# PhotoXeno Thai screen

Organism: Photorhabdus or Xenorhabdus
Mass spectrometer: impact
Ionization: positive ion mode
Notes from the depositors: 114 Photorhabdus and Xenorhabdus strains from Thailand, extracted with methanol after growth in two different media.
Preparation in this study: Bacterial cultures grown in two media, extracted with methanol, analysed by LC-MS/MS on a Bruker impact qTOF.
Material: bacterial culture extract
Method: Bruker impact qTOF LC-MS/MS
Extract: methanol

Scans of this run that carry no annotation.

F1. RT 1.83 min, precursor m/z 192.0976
Peak m/z;intensity (%)
162.055;51
144.044;100
135.043;12
132.080;15
130.065;15
129.071;8
117.054;15
116.048;79
105.068;11
98.058;15

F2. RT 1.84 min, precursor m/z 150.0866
Peak m/z;intensity (%)
135.090;27
135.030;12
131.050;13
123.090;13
108.065;13
107.060;17
105.067;21
105.043;20
103.053;100
95.047;16

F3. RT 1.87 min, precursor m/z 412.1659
Peak m/z;intensity (%)
310.128;34
292.117;32
282.134;13
282.094;14
264.123;39
256.116;18
149.074;100
134.026;29
132.080;13
120.079;16

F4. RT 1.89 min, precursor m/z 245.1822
Peak m/z;intensity (%)
183.095;54
154.074;68
132.078;41
125.039;41
123.078;49
120.080;100
112.021;61
107.047;49
101.002;38
97.967;52

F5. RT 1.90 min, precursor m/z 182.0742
Peak m/z;intensity (%)
165.102;17
128.935;15
126.962;19
122.084;14
121.077;29
118.942;14
106.064;17
101.001;100
97.967;50
95.972;16

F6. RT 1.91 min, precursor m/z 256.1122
Peak m/z;intensity (%)
182.080;44
175.035;39
147.055;38
143.954;41
131.048;32
121.075;37
120.080;100
103.053;32
102.929;42
95.060;88

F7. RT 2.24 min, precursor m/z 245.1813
Peak m/z;intensity (%)
195.075;86
181.132;52
157.043;55
154.072;100
131.049;45
130.085;39
129.068;46
120.080;47
98.060;75
97.967;40

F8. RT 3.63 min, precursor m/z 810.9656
Peak m/z;intensity (%)
608.230;19
421.145;15
218.066;21
204.087;14
188.092;100
170.081;65
168.065;18
138.054;46
128.070;24
126.054;18

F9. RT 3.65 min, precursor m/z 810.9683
Peak m/z;intensity (%)
608.228;17
421.146;16
218.066;20
204.087;11
188.092;100
170.081;67
168.065;16
138.054;45
128.070;26
126.054;21

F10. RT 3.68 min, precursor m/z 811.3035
Peak m/z;intensity (%)
608.228;17
421.144;17
218.066;21
204.086;14
188.092;100
170.081;68
168.065;15
138.054;43
128.070;24
126.054;20

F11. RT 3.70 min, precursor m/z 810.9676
Peak m/z;intensity (%)
608.230;17
421.145;16
218.066;21
204.087;13
188.092;100
170.081;67
168.066;17
138.054;44
128.070;24
126.054;19

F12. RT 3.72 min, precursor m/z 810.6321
Peak m/z;intensity (%)
609.233;10
608.229;36
421.145;19
405.150;10
218.066;11
204.087;14
188.092;100
170.081;40
168.065;16
138.054;24

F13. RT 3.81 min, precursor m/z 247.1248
Peak m/z;intensity (%)
227.085;11
185.108;7
132.100;5
128.106;25
120.079;14
120.065;9
103.053;13
102.053;100
97.039;8
97.009;6

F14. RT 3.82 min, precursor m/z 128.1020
Peak m/z;intensity (%)
128.105;91
117.057;35
111.090;78
100.956;100
98.873;57
95.048;57

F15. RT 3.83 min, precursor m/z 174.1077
Peak m/z;intensity (%)
132.101;94
131.071;8
130.064;29
129.068;15
128.106;100
128.062;17
117.069;12
116.060;8
115.053;17
103.053;15

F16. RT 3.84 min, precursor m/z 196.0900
Peak m/z;intensity (%)
154.071;100
153.064;64
135.043;45
127.055;44
123.091;82
122.094;44
116.975;48
107.048;60
98.059;74
98.046;47

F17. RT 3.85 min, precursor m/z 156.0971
Peak m/z;intensity (%)
143.073;18
142.065;13
131.049;21
130.064;11
116.975;16
115.054;27
107.048;22
105.044;19
103.053;100
95.049;10

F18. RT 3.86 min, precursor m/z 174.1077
Peak m/z;intensity (%)
133.104;4
132.101;74
131.048;4
130.064;19
129.109;9
128.106;100
128.061;6
117.069;7
115.052;5
103.053;7

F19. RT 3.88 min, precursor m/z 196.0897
Peak m/z;intensity (%)
169.135;39
154.071;100
141.968;46
135.042;48
124.965;39
123.091;87
107.048;45
100.074;45
98.058;97
97.989;56

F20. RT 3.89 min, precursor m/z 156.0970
Peak m/z;intensity (%)
143.073;12
131.974;5
131.048;17
130.063;5
109.074;5
105.044;15
104.056;14
103.053;100
102.044;10
95.047;10

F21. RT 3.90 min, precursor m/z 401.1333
Peak m/z;intensity (%)
311.143;39
243.079;41
241.064;39
231.111;57
214.086;44
188.071;50
158.097;100
156.101;38
131.972;37
128.106;87

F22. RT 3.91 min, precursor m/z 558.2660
Peak m/z;intensity (%)
404.179;9
403.174;44
386.167;17
385.164;100
297.149;7
272.080;6
248.081;10
230.070;49
212.059;68
168.068;8

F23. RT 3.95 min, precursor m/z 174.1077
Peak m/z;intensity (%)
133.104;8
132.101;100
130.064;13
129.109;8
128.106;100
128.061;5
117.070;3
103.053;3
97.064;3

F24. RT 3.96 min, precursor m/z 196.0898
Peak m/z;intensity (%)
170.051;35
154.072;77
124.111;36
123.090;85
119.059;42
108.069;44
107.047;100
105.034;39
98.059;90
97.990;67

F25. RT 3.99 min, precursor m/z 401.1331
Peak m/z;intensity (%)
243.078;63
241.063;81
184.042;56
183.034;71
182.026;46
156.101;51
141.968;44
128.105;100
113.070;59
110.095;44

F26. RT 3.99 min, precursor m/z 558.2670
Peak m/z;intensity (%)
404.178;10
403.175;47
386.167;18
385.164;100
297.148;10
248.080;11
230.070;39
212.059;61
168.070;8
166.054;5

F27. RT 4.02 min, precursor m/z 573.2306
Peak m/z;intensity (%)
401.136;65
400.130;32
359.126;14
313.158;15
313.121;34
311.139;25
310.133;100
242.069;16
241.064;26
183.034;22

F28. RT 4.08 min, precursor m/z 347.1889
Peak m/z;intensity (%)
303.203;7
189.135;30
183.113;5
174.112;23
172.108;8
156.101;13
132.101;48
130.085;15
129.109;4
128.106;100

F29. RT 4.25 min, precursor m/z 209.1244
Peak m/z;intensity (%)
183.150;9
164.070;19
154.073;8
140.089;8
139.086;100
132.080;7
120.043;7
110.059;42
103.052;6
98.058;14

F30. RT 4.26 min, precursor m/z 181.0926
Peak m/z;intensity (%)
163.086;6
137.103;7
136.098;49
135.091;100
122.082;32
121.075;47
120.067;25
119.059;9
115.054;6
107.059;16
